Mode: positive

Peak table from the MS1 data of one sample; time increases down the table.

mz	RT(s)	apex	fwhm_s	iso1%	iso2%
317.181	515	1.3e5	12	-	-
289.040	515	1.0e5	10	-	-
319.113	515	9.0e4	12	-	-
613.151	515	8.9e4	13	-	-
269.099	515	7.7e4	6	-	-
212.177	515	6.8e4	34	-	-
138.091	515	6.6e4	25	-	-
164.091	517	2.3e5	18	-	-
157.074	517	1.8e5	12	-	-
412.115	517	1.5e5	6	-	-
167.092	517	9.9e4	9	-	-
378.115	517	8.9e4	7	-	-
276.088	518	1.9e5	10	-	-
88.112	518	1.8e5	15	-	-
323.108	518	1.7e5	21	-	-
349.104	518	1.1e5	10	-	-
187.071	518	8.5e4	35	-	-
104.135	518	6.2e4	12	-	-
125.000	520	4.0e5	7	-	-
86.096	520	1.2e5	16	-	-
170.129	520	5.6e4	16	-	-
170.117	520	4.9e4	24	-	-
99.055	520	4.8e4	21	-	-
132.070	521	5.1e5	19	-	-
122.096	521	3.9e5	164	14	-
129.066	521	3.9e5	6	-	-
322.124	521	9.6e4	12	-	-
200.040	521	4.8e4	9	-	-
133.063	522	3.9e5	16	-	-
343.153	522	3.4e5	19	-	-
258.128	522	2.7e5	19	-	-
98.984	522	1.8e5	9	-	-
332.094	522	1.7e5	21	-	-
144.048	522	9.7e4	31	-	-
459.113	522	6.6e4	18	-	-
257.999	524	3.3e5	9	-	-
135.096	524	2.4e5	15	-	-
71.073	524	1.6e5	16	-	-
362.083	524	1.0e5	21	-	-
258.157	524	9.6e4	13	-	-
401.136	524	7.7e4	15	-	-
236.998	524	6.1e4	19	-	-
284.106	525	1.7e5	13	-	-
296.065	525	1.3e5	12	-	-
336.087	527	4.0e5	18	-	-
402.132	527	3.0e5	16	-	-
176.092	527	2.5e5	19	-	-
132.026	527	2.2e5	10	-	-
86.096	527	1.9e5	15	-	-
257.674	527	9.6e4	12	-	-
166.062	527	9.5e4	13	-	-
316.162	527	8.0e4	15	-	-
371.315	527	6.4e4	24	-	-
131.905	527	6.3e4	7	-	-
499.216	528	3.2e5	12	31	-
294.108	528	2.7e5	13	-	-
460.110	528	2.0e5	30	-	-
175.072	528	2.0e5	10	-	-
122.071	528	1.2e5	19	-	-
312.120	528	7.4e4	12	-	-
457.157	528	6.6e4	15	-	-
258.548	528	6.5e4	13	-	-
469.197	528	5.9e4	10	-	-
465.065	528	5.5e4	16	-	-
71.072	528	5.1e4	21	-	-
176.076	528	5.1e4	9	-	-
217.129	528	5.1e4	10	-	-
110.289	528	4.7e4	7	-	-
258.087	530	1.7e5	18	-	-
366.132	530	1.0e5	12	-	-
159.076	530	7.8e4	19	-	-
176.080	530	7.5e4	13	-	-
319.063	530	6.9e4	12	-	-
258.152	530	6.9e4	10	-	-
93.059	530	4.7e4	10	-	-
285.104	531	1.6e5	13	-	-
258.144	531	7.1e4	7	-	-
269.077	531	6.1e4	7	-	-
414.064	531	5.6e4	10	-	-
337.090	531	5.2e4	13	-	-
321.128	531	4.6e4	10	-	-
241.154	531	4.4e4	10	-	-
405.208	533	2.6e5	13	18	-
296.097	533	1.8e5	12	-	-
219.097	533	1.3e5	10	-	-
309.129	533	1.2e5	9	-	-
444.170	533	8.2e4	13	-	-
721.505	533	8.0e4	19	-	-
215.066	533	6.5e4	13	-	-
278.086	533	5.8e4	6	-	-
233.046	533	5.1e4	6	-	-
120.044	533	4.4e4	7	-	-
124.087	534	5.0e5	181	-	-
102.055	534	4.1e5	10	-	-
148.043	534	3.1e5	15	-	-
119.045	534	1.5e5	13	-	-
117.113	534	1.2e5	10	-	-
251.185	534	1.1e5	30	-	-
355.067	534	1.1e5	18	-	-
688.112	534	1.0e5	10	-	-
402.093	534	8.0e4	10	-	-
204.033	534	7.0e4	9	-	-
258.060	534	6.0e4	12	-	-
163.071	534	5.4e4	9	-	-
226.122	534	5.0e4	9	-	-
232.092	534	4.7e4	10	-	-
237.108	536	4.2e5	9	-	-
177.051	536	1.9e5	9	-	-
224.128	536	1.5e5	22	-	-
432.055	536	1.5e5	16	-	-
367.093	536	1.1e5	25	-	-
256.263	536	7.8e4	15	-	-
159.185	536	7.2e4	28	-	-
176.139	536	7.0e4	18	-	-
253.103	536	6.1e4	9	-	-
128.034	536	5.0e4	9	-	-
449.081	537	6.7e4	7	-	-
202.180	537	6.5e4	25	-	-
228.090	537	6.0e4	18	-	-
461.358	539	8.4e4	18	-	-
454.037	539	6.5e4	18	-	-
449.337	539	4.5e4	6	-	-
427.099	540	4.2e5	21	17	-
409.089	540	3.0e5	29	-	-
154.100	540	1.7e5	12	-	-
357.042	540	8.8e4	7	-	-
244.165	540	7.7e4	13	-	-
358.163	542	2.9e5	15	-	-
164.067	542	1.4e5	25	-	-
392.062	542	1.0e5	27	-	-
239.149	542	9.9e4	25	-	-
172.152	542	8.8e4	28	-	-
225.053	542	6.9e4	6	-	-
537.166	542	6.3e4	12	-	-
457.303	542	5.5e4	18	-	-
191.040	543	3.6e5	12	-	-
277.102	543	2.8e5	7	-	-
173.081	543	7.8e4	9	-	-
205.129	545	4.4e5	12	-	-
146.165	545	2.7e5	32	-	-
315.114	545	2.3e5	7	-	-
123.040	545	1.7e5	27	-	-
150.128	545	8.7e4	25	-	-
185.032	546	3.0e5	7	-	-
130.032	546	2.9e5	9	-	-
130.040	548	3.8e5	22	-	-
323.094	548	3.7e5	25	-	-
151.048	548	3.6e5	10	-	-
152.032	548	2.8e5	9	-	-
345.077	548	1.4e5	15	-	-
85.052	549	4.7e5	12	-	-
73.789	549	3.0e5	15	-	-
685.184	549	2.5e5	9	-	-
686.096	551	4.6e5	13	-	-
126.022	551	2.8e5	15	-	-
235.634	551	2.2e5	7	-	-
335.060	551	2.0e5	26	-	-
112.039	551	1.7e5	20	-	-
73.790	552	3.5e5	7	-	-
506.130	552	1.9e5	7	-	-
848.131	553	3.0e5	13	-	-
75.031	553	2.8e5	15	-	-
409.076	553	2.5e5	41	-	-
80.049	553	1.6e5	19	-	-
411.076	555	1.9e5	12	-	-
114.055	555	1.4e5	12	-	-
84.024	555	8.4e4	18	-	-
123.055	556	3.5e5	29	-	-
332.561	556	2.8e5	15	-	-
130.206	556	2.5e5	18	-	-
442.099	556	1.4e5	19	-	-
483.109	559	3.1e5	9	-	-
133.101	559	2.8e5	12	-	-
130.039	559	2.2e5	13	-	-
228.090	559	1.6e5	26	-	-
419.109	559	1.6e5	15	-	-
133.053	559	1.3e5	10	-	-
73.028	559	8.9e4	7	-	-
492.114	561	4.4e5	13	-	-
157.061	561	4.4e5	12	-	-
209.077	561	1.8e5	17	-	-
323.144	561	1.8e5	13	-	-
430.064	562	5.0e5	16	-	-
457.157	562	3.6e5	15	-	-
473.119	562	3.2e5	12	-	-
146.980	562	2.1e5	25	-	-
101.060	562	2.0e5	15	-	-
413.037	562	1.9e5	19	-	-
412.088	562	1.8e5	12	-	-
102.128	562	1.6e5	16	-	-
89.034	562	1.3e5	16	-	-
395.081	562	1.2e5	13	-	-
259.092	562	1.0e5	7	-	-
570.075	562	9.4e4	10	-	-
100.112	562	8.4e4	16	-	-
130.022	562	8.0e4	9	-	-
361.182	564	4.5e5	15	-	-
225.071	564	1.9e5	16	-	-
370.097	564	1.2e5	13	-	-
293.084	564	1.1e5	12	-	-
248.076	564	9.5e4	13	-	-
296.097	564	8.3e4	10	-	-
176.092	564	7.6e4	10	-	-
352.116	565	3.2e5	12	-	-
159.029	565	2.9e5	12	-	-
133.102	565	2.4e5	15	-	-
399.033	565	2.1e5	16	-	-
375.052	565	2.0e5	15	-	-
393.082	565	2.0e5	22	-	-
368.049	565	1.9e5	7	-	-
386.092	565	1.8e5	15	-	-
357.042	565	1.5e5	12	-	-
738.133	565	1.5e5	15	-	-
376.042	565	1.4e5	22	-	-
554.115	565	1.3e5	13	-	-
176.055	565	1.3e5	15	-	-
70.029	565	1.3e5	16	-	-
379.102	565	1.2e5	9	-	-
593.041	565	1.1e5	9	-	-
215.066	565	9.1e4	10	-	-
154.050	565	9.1e4	9	-	-
172.068	565	7.1e4	6	-	-
380.099	567	4.3e5	7	-	-
373.037	567	4.1e5	15	-	-
435.019	567	3.9e5	13	-	-
147.030	567	3.6e5	4	-	-
742.093	567	3.5e5	10	-	-
696.140	567	2.8e5	35	-	-
385.054	567	2.7e5	10	-	-
190.035	567	2.6e5	10	-	-
420.106	567	2.5e5	12	-	-
372.044	567	2.4e5	10	-	-
284.028	567	2.3e5	12	-	-
272.043	567	2.3e5	16	-	-
364.055	567	2.2e5	12	66	-
234.076	567	2.1e5	13	-	-
230.027	567	2.1e5	12	-	-
559.057	567	2.1e5	9	-	-
240.048	567	1.9e5	9	-	-
113.023	567	1.9e5	12	-	-
291.082	567	1.8e5	13	-	-
208.045	567	1.8e5	16	-	-
156.029	567	1.7e5	13	-	-
217.082	567	1.7e5	7	-	-
142.022	567	1.6e5	10	-	-
239.139	567	1.6e5	22	-	-
173.056	567	1.5e5	17	-	-
118.079	567	1.3e5	19	-	-
263.075	567	1.3e5	19	-	-
111.008	567	1.3e5	12	-	-
245.065	567	1.2e5	7	-	-
367.102	567	1.2e5	7	-	-
214.032	567	1.2e5	10	-	-
366.083	567	1.1e5	9	-	-
276.071	567	1.1e5	12	-	-
312.091	567	1.1e5	13	-	-
391.097	567	1.0e5	10	-	-
389.011	567	1.0e5	12	-	-
575.031	567	9.8e4	13	-	-
172.152	567	9.3e4	15	-	-
322.076	567	9.2e4	13	-	-
292.972	567	9.0e4	9	-	-
118.050	567	6.8e4	7	-	-
239.148	567	6.7e4	13	-	-
206.066	568	3.6e5	13	-	-
431.059	568	3.6e5	10	-	-
368.098	568	3.1e5	13	-	-
426.104	568	3.1e5	15	-	-
281.061	568	2.9e5	20	-	-
231.097	568	2.6e5	19	-	-
143.056	568	2.5e5	19	-	-
461.016	568	2.5e5	12	-	-
293.097	568	2.3e5	13	-	-
146.045	568	2.1e5	15	-	-
306.081	568	1.8e5	12	-	-
417.068	568	1.8e5	19	-	-
395.027	568	1.7e5	16	-	-
218.066	568	1.6e5	13	-	-
163.071	568	1.4e5	28	-	-
198.076	568	1.2e5	13	-	-
214.995	568	1.2e5	9	-	-
456.115	568	1.2e5	13	-	-
185.056	568	1.0e5	9	-	-
117.066	568	1.0e5	9	-	-
418.064	568	9.5e4	9	-	-
284.098	568	5.9e4	7	-	-
294.108	568	5.8e4	9	-	-
134.045	569	2.8e5	9	-	-
252.071	569	2.6e5	9	-	-
339.103	569	2.2e5	12	-	-
398.016	569	1.8e5	10	-	-
460.110	569	1.8e5	22	-	-
408.093	569	1.4e5	19	-	-
438.104	569	1.3e5	10	-	-
550.065	569	1.2e5	10	-	-
391.047	569	1.2e5	12	-	-
172.116	569	1.1e5	10	-	-
266.123	569	1.1e5	9	-	-
304.113	569	1.1e5	7	-	-
74.060	569	1.0e5	16	-	-
128.034	569	1.0e5	13	-	-
255.058	569	9.4e4	7	-	-
127.050	569	9.1e4	9	-	-
456.061	569	6.6e4	13	-	-
79.043	571	5.0e5	9	-	-
408.106	571	4.4e5	13	-	-
149.023	571	3.9e5	243	-	-
203.066	571	2.8e5	18	-	-
567.055	571	2.4e5	16	-	-
294.081	571	2.0e5	13	-	-
244.165	571	1.9e5	25	-	-
396.094	571	1.8e5	10	-	-
435.092	571	1.8e5	7	-	-
198.053	571	1.5e5	10	-	-
210.097	571	1.5e5	13	-	-
268.102	571	1.5e5	15	-	-
282.081	571	1.4e5	7	-	-
377.038	571	1.4e5	13	-	-
160.060	571	1.3e5	15	-	-
342.102	571	1.2e5	13	-	-
540.136	571	1.1e5	7	-	-
214.071	571	1.0e5	10	-	-
233.026	571	9.9e4	6	-	-
109.054	571	8.9e4	7	-	-
165.113	571	8.3e4	15	-	-
126.055	571	8.0e4	9	-	-
211.064	571	7.2e4	7	-	-
256.263	571	6.6e4	10	-	-
250.093	572	4.1e5	12	-	-
298.096	572	3.7e5	15	-	-
290.067	572	3.2e5	7	-	-
311.094	572	3.1e5	12	-	-
414.104	572	3.0e5	12	-	-
465.103	572	2.7e5	6	-	-
219.061	572	2.3e5	15	-	-
92.046	572	2.0e5	9	-	-
425.043	572	1.8e5	12	-	-
400.080	572	1.8e5	6	-	-
86.096	572	1.6e5	6	-	-
470.106	572	1.6e5	6	-	-
108.054	572	1.6e5	7	-	-
178.071	572	1.5e5	9	-	-
333.176	572	1.2e5	10	-	-
190.107	572	1.1e5	10	-	-
387.139	572	8.9e4	7	-	-
329.005	572	7.4e4	7	-	-
507.113	574	2.7e5	6	-	-
172.060	574	2.3e5	16	-	-
413.108	574	1.6e5	15	-	-
583.162	574	1.4e5	9	-	-
96.044	574	1.1e5	9	-	-
238.045	575	3.8e5	7	-	-
267.097	575	3.0e5	10	-	-
187.126	575	1.6e5	20	-	-
170.042	575	1.4e5	9	-	-
368.090	577	4.6e5	7	-	-
130.090	577	4.1e5	13	-	-
175.071	577	1.6e5	10	-	-
74.096	577	1.2e5	15	-	-
246.156	577	1.1e5	7	-	-
89.055	577	1.1e5	10	-	-
136.112	577	8.3e4	12	-	-
184.337	578	2.7e5	6	-	-
317.082	578	2.7e5	16	-	-
71.072	578	2.6e5	6	-	-
80.973	578	2.1e5	10	-	-
399.129	580	4.2e5	12	-	-
85.028	580	3.4e5	37	-	-
183.811	581	4.0e5	13	-	-
286.590	581	1.5e5	16	-	-
103.058	583	3.9e5	21	-	-
378.123	583	3.5e5	13	-	-
146.165	583	3.3e5	29	-	-
469.657	583	2.6e5	13	-	-
551.158	583	2.3e5	16	-	-
567.152	583	2.2e5	16	-	-
572.187	584	4.2e5	13	-	-
166.063	584	3.1e5	13	-	-
353.107	584	3.0e5	13	-	-
80.973	586	3.7e5	12	-	-
166.026	586	1.9e5	22	-	-
582.210	586	1.9e5	12	-	-
561.192	586	1.8e5	13	-	-
91.783	586	1.4e5	18	-	-
367.162	587	4.5e5	15	-	-
263.054	587	3.4e5	35	-	-
405.095	587	1.4e5	18	-	-
367.157	589	3.5e5	15	-	-
249.108	589	2.8e5	22	-	-
353.096	589	2.5e5	18	-	-
297.588	589	2.1e5	19	-	-
544.131	589	1.4e5	9	-	-
187.126	590	2.0e5	520	-	-
90.091	590	1.3e5	16	-	-
368.090	591	1.3e5	12	-	-
71.073	593	1.9e5	7	-	-
230.140	593	1.7e5	156	-	-
336.139	593	1.7e5	10	-	-
345.105	593	1.2e5	10	-	-
441.162	593	1.2e5	7	-	-
